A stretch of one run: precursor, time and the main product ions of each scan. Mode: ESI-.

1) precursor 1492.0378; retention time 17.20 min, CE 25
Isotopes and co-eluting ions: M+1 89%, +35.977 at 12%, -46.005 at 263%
78.958:141  122.843:140  137.143:150  152.996:238  279.236:193  281.251:999  295.266:275  323.030:151
355.674:136  522.654:140  1099.220:171  1492.023:331

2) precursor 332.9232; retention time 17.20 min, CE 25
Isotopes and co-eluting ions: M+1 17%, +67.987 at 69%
112.985:999  140.827:49  180.974:94  265.149:209

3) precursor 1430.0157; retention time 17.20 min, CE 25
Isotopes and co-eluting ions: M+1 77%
78.958:327  96.969:54  152.995:513  253.218:163  254.223:41  255.234:355  281.250:999  282.253:87
283.266:108  389.212:45  391.226:154  409.237:49  417.242:271  435.254:85  671.467:38  673.485:180
699.499:163  1430.018:127

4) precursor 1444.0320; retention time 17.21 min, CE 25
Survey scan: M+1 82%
78.958:401  152.995:578  215.960:54  253.215:57  255.234:224  267.234:142  269.250:247  281.250:999
283.266:147  295.266:118  391.229:56  405.242:85  409.237:55  417.242:258  435.253:85  687.499:81
699.502:120  1444.040:145

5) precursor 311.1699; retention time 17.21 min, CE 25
146.961:87  174.956:999  216.259:10  242.944:29  311.170:505

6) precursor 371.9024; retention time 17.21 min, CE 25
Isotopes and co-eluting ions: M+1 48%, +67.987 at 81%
77.972:260  79.033:219  207.091:186  210.029:208  215.205:419  235.927:999

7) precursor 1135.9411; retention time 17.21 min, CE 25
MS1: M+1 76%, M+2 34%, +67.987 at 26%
82.879:204  96.065:191  113.103:192  128.066:179  168.044:184  295.266:552  354.318:188  765.628:239
779.656:443  793.670:240  1075.905:999

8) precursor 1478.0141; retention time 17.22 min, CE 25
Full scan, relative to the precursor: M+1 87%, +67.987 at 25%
78.958:63  94.874:31  152.996:185  215.040:61  218.112:36  253.219:40  254.943:34  281.250:999
283.266:43  417.245:135  857.477:197  1478.011:225

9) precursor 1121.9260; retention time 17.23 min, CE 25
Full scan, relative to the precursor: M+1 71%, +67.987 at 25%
78.958:151  82.926:188  95.110:147  97.929:166  106.973:143  168.043:393  280.954:170  281.249:667
283.263:372  300.338:157  301.896:310  307.268:190  486.477:172  779.647:458  1061.910:999

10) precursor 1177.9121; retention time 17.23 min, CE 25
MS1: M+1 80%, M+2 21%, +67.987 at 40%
112.985:999  166.969:82  251.168:100  330.169:81  381.959:88

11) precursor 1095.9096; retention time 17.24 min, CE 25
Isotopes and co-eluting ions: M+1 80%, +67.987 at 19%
78.958:155  83.891:76  168.043:254  171.160:76  176.922:75  215.754:129  255.233:248  281.249:317
283.266:273  288.994:72  751.614:318  753.633:242  1035.890:999  1036.109:139

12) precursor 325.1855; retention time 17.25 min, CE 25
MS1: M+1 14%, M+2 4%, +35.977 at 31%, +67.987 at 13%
169.181:15  189.008:19  193.833:16  216.975:26  325.185:999

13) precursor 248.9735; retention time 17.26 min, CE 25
112.985:979  180.974:18  248.974:999

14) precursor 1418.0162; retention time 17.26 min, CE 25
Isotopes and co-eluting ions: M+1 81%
78.958:458  94.004:127  152.996:989  255.233:999  269.250:602  281.248:691  372.355:157  391.228:510
405.239:170  409.239:268  486.525:175  687.499:382  881.618:151  1418.015:266

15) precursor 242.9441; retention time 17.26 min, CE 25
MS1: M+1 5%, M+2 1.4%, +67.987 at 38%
146.961:257  174.956:999  189.008:16

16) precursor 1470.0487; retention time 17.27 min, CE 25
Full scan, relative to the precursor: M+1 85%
78.958:350  152.996:369  281.249:999  295.265:259  386.069:114  397.852:125  403.694:120  417.243:266
490.580:123

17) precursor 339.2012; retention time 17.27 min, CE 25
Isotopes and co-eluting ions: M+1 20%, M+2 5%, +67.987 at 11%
233.939:34  299.686:29  322.669:30  339.201:999

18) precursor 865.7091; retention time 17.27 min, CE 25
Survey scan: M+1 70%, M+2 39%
97.977:641  216.060:999  312.862:694  755.989:740  830.519:752

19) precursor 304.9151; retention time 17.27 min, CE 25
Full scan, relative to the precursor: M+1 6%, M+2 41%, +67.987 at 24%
146.961:135  174.956:999  175.437:40  194.515:48  301.907:71

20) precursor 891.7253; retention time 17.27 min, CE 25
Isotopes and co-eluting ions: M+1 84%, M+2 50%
76.433:670  101.206:791  113.613:670  199.634:820  230.882:690  233.391:787  817.461:999

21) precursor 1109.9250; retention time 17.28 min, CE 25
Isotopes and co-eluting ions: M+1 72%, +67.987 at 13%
78.958:159  168.043:370  183.168:42  215.962:59  281.249:300  283.266:208  295.266:108  447.259:44
753.634:55  765.632:315  767.651:285  1049.903:999  1077.094:49

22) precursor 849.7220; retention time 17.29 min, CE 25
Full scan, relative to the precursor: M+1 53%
128.119:853  202.790:886  263.102:999  584.907:927

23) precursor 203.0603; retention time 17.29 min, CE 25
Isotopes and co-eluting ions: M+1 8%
114.938:164  115.920:26  118.965:102  156.998:95  158.998:42  160.892:67  161.013:999  161.895:36
203.060:306

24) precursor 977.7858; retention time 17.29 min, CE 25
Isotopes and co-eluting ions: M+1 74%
81.960:652  187.843:662  216.068:697  217.811:999  350.693:744  613.528:729  678.517:613

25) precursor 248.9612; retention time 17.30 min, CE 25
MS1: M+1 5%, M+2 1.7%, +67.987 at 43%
112.985:999  180.973:17

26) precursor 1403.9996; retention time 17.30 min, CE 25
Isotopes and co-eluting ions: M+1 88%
78.958:291  93.004:47  115.106:48  152.996:437  255.234:999  281.250:510  391.226:413  409.238:98
417.243:123  443.103:50  639.707:50  673.485:386  1404.005:106

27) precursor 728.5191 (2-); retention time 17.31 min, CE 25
78.958:37  80.772:46  139.930:37  152.995:97  213.129:48  253.219:56  281.250:999  282.253:149
283.265:161  290.709:38  309.282:46  417.243:96  418.241:42  419.255:54

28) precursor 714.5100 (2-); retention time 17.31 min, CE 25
76.334:87  91.327:77  102.208:81  105.563:83  217.816:88  253.218:228  255.235:207  277.688:87
281.250:999  282.252:142  417.247:160  544.911:96  628.787:87  714.513:114  751.012:95  931.989:100
1138.868:108  1150.390:90

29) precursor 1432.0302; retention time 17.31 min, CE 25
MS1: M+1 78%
78.958:522  134.984:50  152.995:785  253.220:57  255.234:993  281.250:999  282.253:110  283.265:832
301.904:122  391.227:322  409.238:115  417.241:223  419.260:342  435.255:52  437.269:127  673.482:309
701.512:260  1432.035:190

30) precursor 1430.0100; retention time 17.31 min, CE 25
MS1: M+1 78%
78.958:263  152.996:448  215.958:60  253.218:180  254.223:35  255.233:281  281.250:999  282.253:106
283.265:78  389.213:41  391.228:108  409.243:36  417.243:244  435.256:88  673.485:88  699.498:111
985.061:34  1430.021:88

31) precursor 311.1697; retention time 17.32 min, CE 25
146.961:90  156.800:14  174.956:999  216.251:19  241.051:15  242.944:41  311.169:798

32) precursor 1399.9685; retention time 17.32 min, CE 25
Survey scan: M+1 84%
78.958:244  152.996:500  215.107:150  253.218:999  281.249:654  389.212:366  417.241:113  651.253:98
671.469:314  691.243:126  714.437:118  1399.955:125

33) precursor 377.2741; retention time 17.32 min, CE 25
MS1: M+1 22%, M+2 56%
159.566:499  181.649:540  301.901:999

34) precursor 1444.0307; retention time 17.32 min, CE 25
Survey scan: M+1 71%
78.958:335  92.119:176  100.076:169  104.966:161  104.976:189  151.078:161  152.996:529  191.804:169
255.233:207  267.235:306  269.251:192  281.250:999  301.904:409  417.244:269  1099.020:181

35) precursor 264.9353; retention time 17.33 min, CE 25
96.960:158  112.985:999  152.055:93  211.219:94  248.242:115

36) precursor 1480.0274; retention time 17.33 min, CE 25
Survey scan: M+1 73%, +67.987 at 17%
152.996:241  170.903:112  177.089:107  264.291:121  281.249:999  283.266:363  302.298:105  417.244:232
436.362:111  458.385:104  770.380:124  836.145:109  859.492:176  875.656:137  1480.024:240

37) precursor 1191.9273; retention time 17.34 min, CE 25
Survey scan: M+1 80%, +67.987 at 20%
112.985:999  128.892:62  258.239:53  271.250:62  522.921:56  615.142:71  1188.661:58

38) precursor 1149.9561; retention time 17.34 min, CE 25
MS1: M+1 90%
113.852:283  168.043:529  251.836:246  309.280:574  703.608:271  713.136:320  779.650:361  857.359:283
1036.144:268  1089.933:999

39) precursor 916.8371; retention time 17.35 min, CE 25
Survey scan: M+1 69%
83.434:843  110.794:999  177.056:852  281.249:976  306.454:898

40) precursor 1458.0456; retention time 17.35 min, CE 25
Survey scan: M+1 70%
78.958:311  152.995:495  253.219:63  255.234:108  281.249:999  282.254:153  283.266:321  309.282:52
311.297:38  417.242:235  418.247:43  419.260:142  419.694:35  435.253:80  699.503:119  700.507:56
701.515:120  1458.041:130

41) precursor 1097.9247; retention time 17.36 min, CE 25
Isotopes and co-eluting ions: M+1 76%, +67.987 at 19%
78.958:130  168.043:349  255.234:127  281.251:58  283.265:561  485.476:33  496.977:31  753.632:634
781.662:139  1037.906:999

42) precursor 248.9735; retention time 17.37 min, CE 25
112.985:999  180.973:23  248.974:845

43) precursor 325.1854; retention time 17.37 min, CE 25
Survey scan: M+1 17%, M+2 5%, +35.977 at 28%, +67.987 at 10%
170.103:17  183.158:18  189.008:34  325.185:999

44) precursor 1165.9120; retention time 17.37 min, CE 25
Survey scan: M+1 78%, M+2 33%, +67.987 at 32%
112.985:999  196.985:38  216.938:71  1037.893:44

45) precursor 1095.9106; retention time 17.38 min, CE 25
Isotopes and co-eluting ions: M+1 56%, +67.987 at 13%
81.939:253  145.092:313  255.234:682  470.088:315  669.320:344  1035.889:999  1066.110:367  1087.960:334

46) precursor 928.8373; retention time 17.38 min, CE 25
112.984:539  114.924:540  133.936:512  217.803:999  285.063:468  381.358:507

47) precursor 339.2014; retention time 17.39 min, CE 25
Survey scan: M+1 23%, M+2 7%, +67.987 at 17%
95.938:15  112.985:18  203.937:32  217.244:25  278.106:17  339.201:999

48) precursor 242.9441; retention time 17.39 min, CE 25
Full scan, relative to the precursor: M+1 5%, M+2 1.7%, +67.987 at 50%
146.961:248  174.956:999  189.008:14

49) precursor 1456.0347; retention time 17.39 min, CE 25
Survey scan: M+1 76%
78.958:204  96.969:39  152.996:327  187.841:30  222.876:28  279.235:47  280.240:38  281.250:999
282.253:64  283.264:57  361.438:27  417.242:267  435.255:85  566.182:30  699.499:185  1456.035:73

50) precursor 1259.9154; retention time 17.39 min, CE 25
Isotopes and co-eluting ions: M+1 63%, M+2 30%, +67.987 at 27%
93.878:70  112.985:999  171.207:72  180.973:112  232.134:67  333.040:73  509.195:68  567.233:79
605.279:69  654.013:73

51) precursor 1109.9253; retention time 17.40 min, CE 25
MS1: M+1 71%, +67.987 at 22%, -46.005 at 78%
131.912:251  281.251:293  283.267:308  301.902:432  712.756:275  1049.911:999

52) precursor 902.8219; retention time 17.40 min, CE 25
215.659:999  253.218:803  286.844:739

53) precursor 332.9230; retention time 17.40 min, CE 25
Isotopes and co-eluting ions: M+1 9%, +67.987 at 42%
112.985:999  174.957:85  176.990:62  180.973:83  265.149:221  321.172:80

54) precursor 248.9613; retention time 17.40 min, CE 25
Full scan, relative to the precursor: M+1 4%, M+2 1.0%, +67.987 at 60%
112.985:999  180.974:21

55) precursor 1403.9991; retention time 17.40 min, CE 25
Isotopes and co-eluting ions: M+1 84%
78.958:293  82.100:73  152.996:583  252.745:78  253.220:81  255.234:999  275.240:64  281.250:554
391.229:398  409.240:143  417.242:111  673.484:324  675.869:79  980.268:82  1190.652:102  1403.989:215

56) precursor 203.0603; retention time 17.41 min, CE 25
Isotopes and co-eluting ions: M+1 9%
102.970:16  114.938:160  115.920:20  116.939:25  118.966:80  149.018:17  156.999:50  157.089:22
158.928:21  158.998:36  159.894:22  160.892:80  161.013:999  161.894:22  170.089:19  175.066:39
201.044:17  203.061:268

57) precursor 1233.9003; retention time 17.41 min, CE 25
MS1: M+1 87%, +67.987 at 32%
80.017:94  112.985:999  160.992:100  554.944:100  602.893:110

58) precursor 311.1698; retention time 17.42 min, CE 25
146.961:69  149.098:16  174.956:999  175.960:12  242.945:25  279.992:11  307.176:12  311.169:682

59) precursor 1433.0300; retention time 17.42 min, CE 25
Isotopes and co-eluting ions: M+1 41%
78.958:755  95.885:174  152.996:999  255.234:788  266.277:223  266.309:206  281.249:996  282.254:403
283.266:885  391.227:301  409.240:314  610.086:199  638.429:201  701.515:249  702.528:228  764.165:223
1433.025:480

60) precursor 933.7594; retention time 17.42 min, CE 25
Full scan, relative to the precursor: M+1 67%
301.100:795  312.069:873  348.757:913  397.249:999  425.083:891  447.864:934  729.041:880

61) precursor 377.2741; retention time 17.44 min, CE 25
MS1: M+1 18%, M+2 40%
104.953:486  163.874:433  165.192:505  179.180:502  301.952:999

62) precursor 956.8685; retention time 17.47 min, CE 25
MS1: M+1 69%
167.134:222  214.978:216  281.249:999  301.948:501  331.809:275  596.424:249  892.459:250

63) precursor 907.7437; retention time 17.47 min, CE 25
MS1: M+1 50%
100.867:512  175.173:547  215.228:999  338.044:636  424.029:550  425.284:665  469.978:543  504.259:621

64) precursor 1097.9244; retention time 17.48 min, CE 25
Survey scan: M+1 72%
78.958:140  168.043:281  217.086:55  255.234:136  283.231:27  283.265:610  373.163:33  427.777:35
573.103:34  753.631:606  781.664:117  1037.904:999

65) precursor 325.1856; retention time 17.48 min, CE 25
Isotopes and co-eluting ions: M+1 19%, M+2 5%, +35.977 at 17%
143.858:19  325.185:999

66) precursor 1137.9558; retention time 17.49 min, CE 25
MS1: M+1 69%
82.012:215  126.145:211  143.006:248  168.043:318  283.267:336  427.851:208  793.647:359  800.577:245
1077.935:999

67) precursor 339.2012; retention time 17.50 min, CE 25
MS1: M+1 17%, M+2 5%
114.938:26  134.976:31  136.973:21  202.965:35  335.188:25  339.201:999

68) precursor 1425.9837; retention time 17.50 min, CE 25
78.958:481  94.003:202  106.866:204  152.996:992  200.974:197  201.066:205  253.218:655  255.234:267
279.233:752  281.248:999  565.379:223  697.489:320  1153.508:286  1425.977:384

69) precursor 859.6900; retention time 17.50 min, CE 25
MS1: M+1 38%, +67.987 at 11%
139.983:127  168.043:126  214.860:245  214.881:195  225.960:126  449.784:121  799.670:999

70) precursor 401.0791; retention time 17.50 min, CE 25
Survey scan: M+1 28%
112.985:999  138.866:234  155.055:218  275.080:208  313.100:556  317.919:216  331.111:839  331.986:210
357.090:853  375.394:222

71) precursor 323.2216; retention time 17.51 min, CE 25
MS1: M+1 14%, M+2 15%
255.234:999  323.222:378

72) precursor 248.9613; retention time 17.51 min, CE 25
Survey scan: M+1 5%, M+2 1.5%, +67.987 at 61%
112.985:999  180.973:19

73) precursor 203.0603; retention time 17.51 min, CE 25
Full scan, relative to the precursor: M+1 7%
114.938:175  116.939:25  118.966:76  132.098:17  155.114:16  156.999:52  158.998:42  160.892:85
161.013:999  201.045:25  203.061:265

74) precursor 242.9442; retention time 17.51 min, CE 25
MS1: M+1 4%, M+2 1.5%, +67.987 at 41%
146.961:243  174.956:999  189.008:17

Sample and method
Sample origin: Homo sapiens
Mass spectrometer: ABI Sciex 6600 TripleTOF
Study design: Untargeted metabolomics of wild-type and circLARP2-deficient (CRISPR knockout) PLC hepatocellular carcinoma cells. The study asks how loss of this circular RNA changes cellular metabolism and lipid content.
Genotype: circLARP2 knockout
Strain: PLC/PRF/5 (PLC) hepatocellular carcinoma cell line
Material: Cultured cells
Sample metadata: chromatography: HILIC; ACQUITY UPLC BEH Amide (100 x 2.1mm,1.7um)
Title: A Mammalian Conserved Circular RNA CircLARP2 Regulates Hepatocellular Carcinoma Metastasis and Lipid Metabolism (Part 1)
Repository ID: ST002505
